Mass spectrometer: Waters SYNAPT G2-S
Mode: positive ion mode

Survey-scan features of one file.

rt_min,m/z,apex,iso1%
4.46,130.0655,7.0e3,-
4.46,115.0543,6.9e3,-
4.46,117.0577,6.8e3,-
4.46,160.0758,5.9e3,-
4.46,205.0966,3.7e3,-
4.46,117.0706,3.4e3,-
4.46,427.7303,2.5e3,-
4.46,210.0525,2.1e3,-
4.46,166.0862,2.1e3,-
4.46,497.1302,1.0e3,-
4.46,464.2495,1.0e3,-
4.46,466.2254,9.4e2,-
4.46,537.2650,8.9e2,-
4.52,510.2328,3.4e3,-
4.52,229.0955,2.1e3,-
4.52,840.0903,1.9e3,-
4.52,353.1815,1.1e3,-
4.52,257.0770,7.8e2,-
4.61,830.1234,9.3e3,31
4.61,420.0398,4.0e3,35
4.61,309.1549,3.9e3,-
4.61,339.0543,2.7e3,-
4.61,439.5175,1.8e3,-
4.61,493.0181,1.7e3,-
4.61,330.2029,1.7e3,-
4.61,823.6054,1.4e3,-
4.61,842.0829,1.4e3,-
4.61,812.6148,1.4e3,71
4.61,439.0143,1.3e3,-
4.61,602.3003,1.2e3,-
4.61,671.0447,1.0e3,-
4.61,588.0345,8.1e2,-
4.67,529.9471,8.5e3,76
4.67,439.2265,8.3e3,-
4.67,461.0813,4.5e3,26
4.67,308.0899,4.3e3,-
4.67,805.4035,3.8e3,-
4.67,639.1995,3.5e3,-
4.67,451.2296,3.5e3,-
4.67,477.0456,3.2e3,-
